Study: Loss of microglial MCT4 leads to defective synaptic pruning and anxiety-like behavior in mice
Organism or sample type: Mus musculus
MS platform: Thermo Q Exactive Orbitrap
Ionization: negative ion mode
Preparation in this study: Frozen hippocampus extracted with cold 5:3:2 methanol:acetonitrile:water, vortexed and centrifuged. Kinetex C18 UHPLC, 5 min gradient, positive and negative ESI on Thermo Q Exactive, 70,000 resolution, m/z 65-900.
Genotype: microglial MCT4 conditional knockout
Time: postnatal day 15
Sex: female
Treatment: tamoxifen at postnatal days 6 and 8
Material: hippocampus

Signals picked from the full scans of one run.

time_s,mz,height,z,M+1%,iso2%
214,170.010,7.4e3,-,-,-
214,173.057,6.9e3,-,-,-
214,139.025,5.6e3,-,-,-
216,121.028,5.2e4,-,-,-
216,409.311,3.2e4,-,-,-
216,276.029,2.6e4,-,-,-
216,180.032,1.6e4,-,-,-
216,279.029,9.6e3,-,-,-
216,74.023,4.9e3,-,-,-
217,154.040,7.4e3,-,-,-
217,767.516,6.8e3,-,-,-
217,143.035,7.2e4,-,-,-
217,170.046,6.4e4,-,-,-
217,155.035,6.3e4,-,-,-
217,156.030,4.6e4,-,-,-
217,119.024,4.2e4,-,-,-
217,182.046,4.0e4,-,-,-
217,142.015,3.9e4,-,-,-
217,168.030,3.0e4,-,-,-
217,198.041,2.0e4,-,-,-
217,183.030,1.7e4,-,-,-
217,165.040,1.5e4,-,-,-
217,156.019,9.0e3,-,-,-
217,222.078,6.8e3,-,-,-
217,201.041,6.7e3,-,-,-
217,187.036,6.5e3,-,-,-
217,172.051,5.8e3,-,-,-
217,183.054,5.8e3,-,-,-
218,145.014,5.5e4,-,-,-
218,144.019,4.7e4,-,-,-
218,146.035,4.3e4,-,-,-
218,142.040,3.5e4,-,-,-
218,128.011,2.4e4,-,-,-
218,158.035,2.3e4,-,-,-
218,171.030,2.1e4,-,-,-
218,167.035,2.0e4,-,-,-
218,118.917,1.7e4,-,-,-
218,155.023,9.6e3,-,-,-
218,224.093,9.4e3,-,-,-
218,191.093,8.4e3,-,-,-
218,187.025,7.5e3,-,-,-
218,248.034,6.9e3,-,-,-
218,133.027,6.8e3,-,-,-
218,211.037,6.7e3,-,-,-
218,135.038,6.2e3,-,-,-
218,214.036,5.7e3,-,-,-
218,125.059,5.2e3,-,-,-
218,362.286,5.2e3,-,-,-
218,688.581,5.1e3,-,-,-
219,105.008,9.4e3,-,-,-
219,84.019,8.2e3,-,-,-
219,92.032,7.6e3,-,-,-
219,77.013,7.3e3,-,-,-
219,107.036,2.8e4,-,-,-
219,236.068,6.5e3,-,-,-
220,160.038,8.3e3,-,-,-
220,223.037,7.8e3,-,-,-
220,124.998,6.4e3,-,-,-
220,251.105,6.2e3,-,-,-
220,176.045,6.2e3,-,-,-
220,128.011,2.4e4,-,-,-
220,129.044,7.3e3,-,-,-
220,173.065,7.0e3,-,-,-
220,149.082,7.0e3,-,-,-
221,106.043,3.0e4,-,-,-
221,162.077,1.5e4,-,-,-
221,135.055,7.4e3,-,-,-
221,215.104,7.3e3,-,-,-
221,174.066,6.3e3,-,-,-
221,167.020,6.3e3,-,-,-
222,134.864,2.2e4,-,-,-
222,158.870,1.6e4,-,-,-
222,136.862,9.2e3,-,-,-
222,677.549,7.3e4,1,47,41
222,512.361,3.9e4,1,20,-
222,766.512,1.6e4,-,-,-
222,393.296,1.3e4,-,-,-
222,160.867,1.3e4,-,-,-
223,132.928,1.3e4,-,-,-
223,569.328,1.1e4,-,-,-
223,149.904,9.5e3,-,-,-
223,341.174,8.6e4,1,16,37
223,98.023,6.0e4,-,-,-
223,99.924,3.9e4,-,-,-
223,443.242,3.8e4,-,-,-
223,130.930,3.7e4,-,-,-
223,445.238,1.5e4,-,-,-
223,387.293,1.4e4,-,-,-
223,653.458,1.2e4,-,-,-
224,201.076,9.3e4,-,-,-
224,473.384,8.6e4,1,33,-
224,467.286,8.0e4,1,24,-
224,248.080,6.4e4,-,-,-
224,593.372,5.7e4,1,49,-
224,97.064,5.6e4,-,-,-
224,277.051,5.4e4,-,-,-
224,187.060,5.4e4,-,-,-
224,180.033,4.2e4,-,-,-
224,112.998,4.0e4,-,-,-
224,617.482,3.6e4,1,58,-
224,425.185,3.5e4,-,-,-
224,227.092,3.0e4,-,-,-
224,114.018,2.9e4,-,-,-
224,107.922,2.9e4,-,-,-
224,217.071,2.8e4,-,-,-
224,125.059,2.7e4,-,-,-
224,217.107,2.7e4,-,-,-
224,111.007,2.6e4,-,-,-
224,449.294,2.5e4,-,-,-
224,253.217,2.5e4,-,-,-
224,139.937,2.5e4,-,-,-
224,154.050,2.5e4,-,-,-
224,287.113,2.4e4,-,-,-
224,418.343,2.4e4,-,-,-
224,611.383,2.3e4,1,45,-
224,241.217,2.1e4,-,-,-
224,407.265,2.1e4,-,-,-
224,461.348,2.0e4,-,-,-
224,164.034,1.9e4,-,-,-
224,199.060,1.9e4,-,-,-
224,169.086,1.9e4,-,-,-
224,237.098,1.8e4,-,-,-
224,259.082,1.8e4,-,-,-
224,419.151,1.8e4,-,-,-
224,279.233,1.8e4,-,-,-
224,215.055,1.8e4,-,-,-
224,641.569,1.7e4,1,52,-
224,329.160,1.7e4,-,-,-
224,247.118,1.6e4,-,-,-
224,453.270,1.6e4,-,-,-
224,451.324,1.6e4,-,-,-
224,125.023,1.5e4,-,-,-
224,794.573,1.5e4,-,-,-
224,285.098,1.5e4,-,-,-
224,153.091,1.4e4,-,-,-
224,113.059,1.4e4,-,-,-
224,112.954,1.4e4,-,-,-
224,297.243,1.4e4,-,-,-
224,152.001,1.3e4,-,-,-
224,371.137,1.3e4,-,-,-
224,403.288,1.2e4,-,-,-
224,145.025,1.0e4,-,-,-
224,462.351,1.0e4,-,-,-
224,387.166,1.0e4,-,-,-
224,700.527,1.0e4,-,-,-
224,224.067,9.9e3,-,-,-
224,421.148,8.6e3,-,-,-
224,774.544,8.5e4,1,48,-
224,722.513,7.7e4,1,56,-
224,748.528,7.5e4,1,38,-
224,788.521,7.4e4,1,53,-
224,207.105,7.0e4,-,-,-
224,101.023,7.0e4,-,-,-
224,746.513,6.6e4,1,53,-
224,816.530,6.0e4,1,40,50
224,764.516,5.0e4,1,46,-
224,285.083,4.7e4,-,-,-
224,772.528,4.3e4,1,55,-
224,273.134,4.0e4,-,-,-
224,200.985,3.9e4,-,-,-
224,241.011,3.8e4,-,-,-
224,844.607,3.7e4,1,55,-
224,257.103,3.6e4,-,-,-
224,203.055,3.5e4,-,-,-
224,173.056,3.3e4,-,-,-
224,834.531,3.3e4,1,56,-
224,241.108,3.3e4,-,-,-
224,403.324,3.2e4,-,-,-
224,229.108,3.1e4,-,-,-
224,750.543,3.0e4,1,49,-
224,842.543,2.9e4,1,60,-
224,213.076,2.9e4,-,-,-
224,289.129,2.9e4,-,-,-
224,99.044,2.7e4,-,-,-
224,243.087,2.7e4,-,-,-
224,315.145,2.6e4,-,-,-
224,760.491,2.6e4,1,60,-
224,742.539,2.5e4,1,44,-
224,738.507,2.3e4,-,-,-
224,229.071,2.3e4,-,-,-
224,102.018,2.2e4,-,-,-
224,239.092,2.2e4,-,-,-
224,112.014,2.2e4,-,-,-
224,139.075,2.1e4,-,-,-
224,768.513,2.0e4,-,-,-
224,79.956,2.0e4,-,-,-
224,317.124,1.9e4,-,-,-
224,838.534,1.9e4,-,-,-
224,222.120,1.8e4,-,-,-
224,331.139,1.8e4,-,-,-
224,345.155,1.8e4,-,-,-
224,301.129,1.7e4,-,-,-
224,185.045,1.7e4,-,-,-
224,786.505,1.7e4,-,-,-
224,145.086,1.6e4,-,-,-
224,299.113,1.6e4,-,-,-
224,197.081,1.5e4,-,-,-
224,303.108,1.5e4,-,-,-
224,301.093,1.4e4,-,-,-
224,579.357,1.3e4,-,-,-
